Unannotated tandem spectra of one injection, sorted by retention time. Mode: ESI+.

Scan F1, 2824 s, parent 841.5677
BEGIN PEAKS
656.7431 : 999
823.6979 : 822
570.3821 : 549
809.6873 : 469
700.6512 : 451
767.5427 : 351
782.6465 : 346
824.8529 : 279
743.8947 : 223
783.6863 : 215
184.1316 : 193
634.7748 : 190
485.1486 : 189
754.2913 : 185
799.8651 : 173
626.7224 : 167
571.5439 : 159
781.6351 : 146
456.3461 : 144
568.3039 : 143
523.3657 : 138
780.8610 : 138
END PEAKS

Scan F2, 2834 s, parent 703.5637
BEGIN PEAKS
184.0122 : 999
184.9947 : 297
685.6683 : 162
185.9992 : 135
684.5729 : 38
END PEAKS

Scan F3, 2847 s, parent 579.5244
BEGIN PEAKS
266.2311 : 999
265.2459 : 920
239.2026 : 456
240.1999 : 396
322.2816 : 374
504.5574 : 274
321.2862 : 224
248.2503 : 205
247.2041 : 182
267.1882 : 144
137.0310 : 124
149.0545 : 106
135.0887 : 89
165.0799 : 81
151.0462 : 79
505.5472 : 74
122.9817 : 70
222.2671 : 69
163.0611 : 66
150.0887 : 58
522.6219 : 57
323.3247 : 57
END PEAKS

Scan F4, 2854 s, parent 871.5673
BEGIN PEAKS
611.7808 : 999
853.9748 : 68
585.5599 : 64
269.2918 : 47
862.0215 : 46
629.8259 : 41
672.6219 : 39
718.0662 : 35
610.8065 : 35
770.5819 : 34
617.9169 : 33
839.6683 : 32
811.9510 : 32
854.7475 : 30
END PEAKS

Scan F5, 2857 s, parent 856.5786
BEGIN PEAKS
671.6180 : 999
838.8666 : 773
797.6988 : 273
769.6907 : 256
184.0031 : 210
601.8905 : 182
798.7653 : 154
796.6551 : 143
824.9124 : 125
650.9092 : 110
361.2891 : 100
814.6808 : 76
617.9849 : 71
698.5229 : 70
776.8523 : 69
262.0408 : 62
716.5557 : 62
496.4429 : 61
790.0908 : 59
720.0080 : 58
728.9269 : 55
768.4299 : 55
END PEAKS

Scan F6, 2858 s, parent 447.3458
BEGIN PEAKS
289.1126 : 999
141.0553 : 654
307.2043 : 230
85.0569 : 193
99.0304 : 139
148.9891 : 128
429.4997 : 30
END PEAKS

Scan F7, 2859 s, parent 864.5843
BEGIN PEAKS
258.0822 : 999
607.7482 : 853
679.7830 : 708
763.6567 : 584
568.4131 : 581
846.7797 : 488
806.7590 : 339
832.7505 : 269
804.9293 : 195
677.8787 : 168
805.7041 : 149
678.7427 : 130
719.8242 : 128
653.6528 : 115
622.7291 : 106
504.5041 : 102
787.6435 : 98
857.1628 : 95
625.6433 : 91
769.0311 : 90
855.2772 : 86
480.5532 : 85
END PEAKS

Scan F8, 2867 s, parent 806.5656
BEGIN PEAKS
184.0251 : 999
788.6760 : 439
185.0456 : 157
607.6274 : 145
665.6675 : 94
747.7685 : 59
186.0551 : 54
661.7042 : 31
705.7056 : 30
END PEAKS

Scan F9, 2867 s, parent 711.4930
BEGIN PEAKS
184.0732 : 999
528.4761 : 584
652.4661 : 216
185.0764 : 186
186.0778 : 96
146.9811 : 88
514.6780 : 73
364.0805 : 67
520.8531 : 67
357.8291 : 66
404.7371 : 57
END PEAKS

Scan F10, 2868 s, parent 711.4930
BEGIN PEAKS
652.5792 : 999
570.6961 : 280
653.5966 : 207
599.7849 : 182
693.6413 : 147
184.1226 : 104
681.3837 : 103
651.3232 : 96
598.6752 : 90
528.7234 : 65
694.8343 : 62
392.4379 : 61
503.4642 : 52
627.6757 : 50
597.7753 : 42
612.2878 : 41
692.7975 : 39
633.8250 : 35
675.6754 : 34
457.3170 : 33
581.2739 : 32
635.5878 : 32
END PEAKS

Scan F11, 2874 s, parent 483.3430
BEGIN PEAKS
465.4612 : 999
329.1579 : 455
343.2822 : 379
466.4550 : 160
355.3462 : 147
287.3090 : 119
273.2954 : 110
177.1792 : 109
135.0431 : 107
447.4434 : 104
345.3135 : 104
464.4433 : 101
217.2502 : 91
163.0908 : 79
373.3809 : 78
423.4072 : 76
413.4376 : 71
215.1765 : 70
441.5099 : 70
151.1341 : 68
331.3195 : 67
141.0861 : 61
END PEAKS

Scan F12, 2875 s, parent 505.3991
BEGIN PEAKS
487.4936 : 999
497.2196 : 653
488.6595 : 153
467.8707 : 139
266.2994 : 116
362.3492 : 114
379.3431 : 113
241.2424 : 112
364.4249 : 110
388.3680 : 96
417.4496 : 90
267.1800 : 89
409.2607 : 83
419.4185 : 83
277.2645 : 78
429.4650 : 75
354.3790 : 70
135.0365 : 69
432.4619 : 68
305.2727 : 66
459.5584 : 58
151.0875 : 58
END PEAKS

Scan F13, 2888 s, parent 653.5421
BEGIN PEAKS
342.3705 : 999
341.3868 : 564
343.4234 : 429
171.1029 : 155
368.4381 : 140
371.4158 : 139
213.2238 : 135
159.1448 : 132
268.3302 : 132
157.0415 : 129
199.1061 : 128
145.0276 : 124
173.0476 : 123
185.1810 : 120
169.0546 : 119
339.3615 : 105
143.0346 : 104
369.3321 : 103
294.3428 : 102
186.1829 : 96
529.6617 : 92
183.1700 : 91
END PEAKS

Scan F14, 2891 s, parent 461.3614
BEGIN PEAKS
289.1160 : 999
141.0630 : 904
303.1493 : 828
307.1930 : 572
155.0934 : 539
99.0677 : 452
321.2304 : 400
148.9916 : 124
83.0821 : 91
429.4727 : 77
113.0661 : 51
167.0535 : 42
443.5414 : 38
287.7087 : 36
END PEAKS

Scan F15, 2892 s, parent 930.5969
BEGIN PEAKS
872.6191 : 999
483.5532 : 207
470.4744 : 151
469.3820 : 148
609.6864 : 131
484.5352 : 125
912.9258 : 102
731.5110 : 88
END PEAKS

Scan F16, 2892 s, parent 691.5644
BEGIN PEAKS
184.0731 : 999
185.0768 : 286
186.0775 : 121
124.9997 : 37
END PEAKS

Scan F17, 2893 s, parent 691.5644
BEGIN PEAKS
183.9902 : 999
184.9982 : 317
673.6530 : 126
185.9961 : 112
672.7010 : 38
END PEAKS

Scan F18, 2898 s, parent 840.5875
BEGIN PEAKS
583.5532 : 999
258.0198 : 870
570.4012 : 865
544.4005 : 371
739.6873 : 328
808.6801 : 303
822.7432 : 292
655.7201 : 250
480.4078 : 175
183.9718 : 144
324.3904 : 136
542.3359 : 96
782.7722 : 94
780.7083 : 53
281.2898 : 41
641.6871 : 40
600.3945 : 39
361.3512 : 35
400.4850 : 34
738.6981 : 32
781.8329 : 31
807.7944 : 31
END PEAKS

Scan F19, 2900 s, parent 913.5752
BEGIN PEAKS
653.5445 : 999
368.2667 : 534
342.3081 : 533
341.3048 : 512
367.2624 : 507
311.2365 : 376
312.2408 : 342
184.0733 : 320
369.2697 : 248
371.2950 : 206
652.5369 : 183
293.2265 : 179
343.3119 : 176
294.2294 : 141
339.2889 : 129
671.5654 : 122
269.2260 : 117
270.2338 : 112
315.2702 : 98
313.2416 : 89
651.5251 : 82
385.2603 : 80
END PEAKS

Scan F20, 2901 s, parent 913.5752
BEGIN PEAKS
653.6083 : 999
652.6780 : 192
651.6282 : 100
368.3377 : 74
342.3468 : 57
371.3218 : 52
895.7675 : 50
728.6472 : 45
341.3406 : 43
367.3351 : 37
369.2499 : 30
END PEAKS

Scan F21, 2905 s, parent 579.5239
BEGIN PEAKS
265.3224 : 999
266.2973 : 984
239.2855 : 544
240.2770 : 408
322.3786 : 362
321.3644 : 276
248.2870 : 238
247.2816 : 223
135.1014 : 113
137.1191 : 104
165.1702 : 97
149.1408 : 97
123.1097 : 90
151.1378 : 87
163.1774 : 82
267.2851 : 76
221.2456 : 57
222.2577 : 54
304.3622 : 54
166.1729 : 51
177.1815 : 48
323.3555 : 48
END PEAKS

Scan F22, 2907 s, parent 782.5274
BEGIN PEAKS
583.5793 : 999
183.9778 : 839
764.5764 : 289
681.5552 : 231
509.5344 : 170
641.5979 : 145
184.9784 : 107
324.2952 : 75
491.5552 : 75
663.5710 : 73
670.7002 : 52
601.6260 : 47
467.5558 : 41
END PEAKS

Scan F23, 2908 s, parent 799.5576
BEGIN PEAKS
184.0185 : 999
614.6862 : 572
781.7777 : 308
741.5750 : 110
185.1020 : 69
617.7507 : 51
780.7850 : 48
613.6497 : 46
616.7434 : 41
558.4556 : 41
658.7623 : 39
740.7280 : 39
END PEAKS

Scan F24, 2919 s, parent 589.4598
BEGIN PEAKS
531.5753 : 999
571.6694 : 745
253.2701 : 160
529.5469 : 155
572.5328 : 152
263.2368 : 137
257.1798 : 66
237.2157 : 65
123.0617 : 61
161.1061 : 61
428.4567 : 48
521.6512 : 46
492.5145 : 46
419.4300 : 45
497.2987 : 44
515.5895 : 43
429.3354 : 42
344.4008 : 42
571.0137 : 41
339.3851 : 41
505.5773 : 39
251.2367 : 38
END PEAKS

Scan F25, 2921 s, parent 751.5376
BEGIN PEAKS
183.9753 : 999
392.2923 : 529
393.2733 : 467
579.7209 : 440
733.7137 : 437
497.3300 : 267
359.3598 : 267
610.6124 : 224
360.3311 : 195
496.4663 : 180
693.5852 : 129
564.6772 : 85
339.3381 : 83
734.6216 : 73
185.0323 : 72
692.4578 : 69
609.6080 : 68
579.0082 : 67
581.0193 : 59
651.6166 : 58
361.4266 : 54
440.5073 : 52
END PEAKS

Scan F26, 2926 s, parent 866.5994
BEGIN PEAKS
609.6261 : 999
258.0331 : 916
765.6027 : 250
653.7479 : 154
808.6062 : 96
848.8729 : 80
652.8369 : 67
361.3523 : 61
577.5935 : 61
834.7317 : 60
183.9991 : 52
578.7266 : 51
667.8575 : 50
847.7927 : 49
542.4537 : 46
END PEAKS

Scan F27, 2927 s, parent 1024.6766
BEGIN PEAKS
1006.7245 : 999
520.6467 : 721
844.7260 : 230
862.6387 : 171
538.5954 : 125
682.6869 : 123
502.6593 : 55
700.6234 : 55
519.9980 : 50
1007.4579 : 31
END PEAKS

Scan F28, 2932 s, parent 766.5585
BEGIN PEAKS
625.6567 : 999
184.0199 : 366
375.3430 : 274
748.7222 : 177
474.4337 : 58
392.3697 : 57
577.7269 : 52
624.7673 : 41
734.6928 : 36
543.6540 : 36
749.7209 : 33
666.7122 : 33
267.2475 : 30
END PEAKS

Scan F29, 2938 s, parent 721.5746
BEGIN PEAKS
184.0113 : 999
185.0009 : 195
702.7142 : 136
703.6727 : 100
185.9974 : 45
END PEAKS

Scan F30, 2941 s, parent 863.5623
BEGIN PEAKS
603.6429 : 999
678.7612 : 382
845.7214 : 235
583.4745 : 167
579.4420 : 147
677.6519 : 95
805.7045 : 80
804.5720 : 80
652.6356 : 55
604.3835 : 41
732.5839 : 38
521.7151 : 35
END PEAKS

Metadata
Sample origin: Papio anubis
Instrument: LTQ Orbitrap Velos (Thermo Scientific)
Material: fetal cardiac tissue
Title: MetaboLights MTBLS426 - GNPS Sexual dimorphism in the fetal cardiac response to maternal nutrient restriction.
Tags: Papio anubis
Accession: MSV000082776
